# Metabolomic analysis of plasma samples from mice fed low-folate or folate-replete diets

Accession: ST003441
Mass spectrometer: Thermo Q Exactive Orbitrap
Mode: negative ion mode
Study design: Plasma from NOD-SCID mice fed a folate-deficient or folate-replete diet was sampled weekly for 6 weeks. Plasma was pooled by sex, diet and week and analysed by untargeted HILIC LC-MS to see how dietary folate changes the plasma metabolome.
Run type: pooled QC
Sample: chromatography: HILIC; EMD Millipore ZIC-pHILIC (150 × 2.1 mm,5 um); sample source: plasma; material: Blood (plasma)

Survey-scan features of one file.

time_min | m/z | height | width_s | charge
8.71 | 297.823 | 5.7e4 | 6 | -
8.71 | 275.000 | 5.6e4 | 18 | -
8.71 | 116.973 | 5.5e4 | 9 | -
8.71 | 128.973 | 3.3e4 | 11 | -
8.71 | 215.117 | 3.2e4 | 18 | -
8.71 | 333.801 | 3.2e4 | 6 | -
8.71 | 180.927 | 2.7e4 | 8 | -
8.71 | 212.812 | 2.0e4 | 12 | -
8.71 | 154.052 | 1.8e4 | 18 | -
8.73 | 257.820 | 1.3e5 | 8 | -
8.73 | 255.823 | 1.2e5 | 8 | -
8.73 | 258.983 | 6.9e4 | 18 | -
8.73 | 260.981 | 5.7e4 | 20 | -
8.73 | 259.817 | 4.9e4 | 11 | -
8.73 | 335.797 | 2.6e4 | 6 | -
8.73 | 280.105 | 2.0e4 | 6 | -
8.73 | 425.065 | 1.9e4 | 6 | -
8.73 | 151.052 | 1.8e4 | 20 | -
8.73 | 228.932 | 1.8e4 | 15 | -
8.73 | 312.012 | 1.7e4 | 6 | -
8.75 | 220.813 | 4.2e4 | 31 | -
8.75 | 84.009 | 3.7e4 | 151 | -
8.75 | 175.829 | 3.6e4 | 17 | -
8.75 | 299.820 | 3.5e4 | 8 | -
8.75 | 221.806 | 3.2e4 | 38 | -
8.75 | 83.013 | 1.9e4 | 12 | -
8.75 | 377.143 | 1.9e4 | 8 | -
8.75 | 280.904 | 1.6e4 | 7 | -
8.75 | 381.204 | 1.6e4 | 7 | -
8.77 | 214.811 | 9.3e4 | 40 | -
8.77 | 176.010 | 8.3e4 | 9 | -
8.77 | 217.812 | 6.4e4 | 40 | -
8.77 | 370.988 | 3.6e4 | 34 | -
8.77 | 178.007 | 3.3e4 | 8 | -
8.77 | 276.997 | 3.2e4 | 14 | -
8.77 | 236.174 | 2.7e4 | 424 | -
8.77 | 166.062 | 2.4e4 | 30 | -
8.77 | 234.159 | 2.3e4 | 9 | -
8.77 | 149.098 | 1.6e4 | 8 | -
8.77 | 323.080 | 1.6e4 | 7 | -
8.79 | 173.832 | 8.6e4 | 9 | -
8.79 | 219.810 | 7.5e4 | 41 | -
8.79 | 146.962 | 2.3e4 | 13 | -
8.81 | 322.969 | 2.2e4 | 11 | -
8.83 | 259.092 | 1.3e5 | 8 | -
8.83 | 308.099 | 5.7e4 | 12 | -
8.83 | 171.835 | 5.5e4 | 9 | -
8.83 | 218.950 | 3.6e4 | 34 | -
8.83 | 186.039 | 3.1e4 | 8 | -
8.83 | 200.042 | 2.8e4 | 8 | -
8.83 | 158.044 | 2.5e4 | 6 | -
8.83 | 264.102 | 2.4e4 | 7 | -
8.83 | 224.807 | 2.2e4 | 18 | -
8.83 | 203.002 | 1.5e4 | 6 | -
8.85 | 253.915 | 8.4e4 | 8 | -
8.85 | 215.025 | 7.7e4 | 31 | -
8.85 | 200.054 | 7.3e4 | 9 | -
8.85 | 251.918 | 5.6e4 | 8 | -
8.85 | 212.055 | 5.2e4 | 12 | -
8.85 | 255.913 | 4.6e4 | 7 | -
8.85 | 215.047 | 3.8e4 | 7 | -
8.85 | 79.957 | 3.6e4 | 21 | -
8.85 | 217.020 | 3.1e4 | 11 | -
8.85 | 285.035 | 2.2e4 | 13 | -
8.85 | 105.056 | 1.9e4 | 13 | -
8.85 | 211.135 | 1.9e4 | 19 | -
8.85 | 93.019 | 1.8e4 | 15 | -
8.85 | 227.129 | 1.6e4 | 6 | -
8.87 | 292.017 | 1.2e5 | 12 | -
8.87 | 295.103 | 6.4e4 | 9 | -
8.87 | 329.140 | 3.0e4 | 15 | -
8.87 | 307.095 | 2.8e4 | 9 | -
8.87 | 82.961 | 2.3e4 | 19 | -
8.87 | 806.926 | 1.7e4 | 13 | -
8.87 | 321.082 | 1.6e4 | 9 | -
8.89 | 88.004 | 3.9e4 | 56 | -
8.89 | 83.014 | 3.8e4 | 9 | -
8.89 | 306.101 | 3.5e4 | 7 | -
8.89 | 316.117 | 3.0e4 | 9 | -
8.89 | 186.115 | 2.9e4 | 33 | -
8.89 | 282.253 | 2.8e4 | 100 | -
8.89 | 371.067 | 2.8e4 | 57 | -
8.89 | 212.021 | 2.5e4 | 8 | -
8.89 | 297.027 | 1.6e4 | 9 | -
8.91 | 176.045 | 1.2e5 | 17 | -
8.91 | 74.025 | 8.6e4 | 14 | -
8.91 | 185.056 | 5.0e4 | 13 | -
8.91 | 188.021 | 3.5e4 | 8 | -
8.91 | 365.151 | 3.3e4 | 6 | -
8.91 | 331.115 | 2.8e4 | 7 | -
8.91 | 72.009 | 2.8e4 | 9 | -
8.91 | 406.006 | 2.5e4 | 12 | -
8.91 | 99.020 | 1.9e4 | 9 | -
8.91 | 100.004 | 1.8e4 | 19 | -
8.93 | 162.071 | 9.2e4 | 19 | -
8.93 | 271.103 | 6.5e4 | 9 | -
8.93 | 137.036 | 6.3e4 | 30 | -
8.93 | 155.060 | 5.8e4 | 14 | -
8.93 | 328.028 | 5.2e4 | 14 | -
8.93 | 177.041 | 5.1e4 | 13 | -
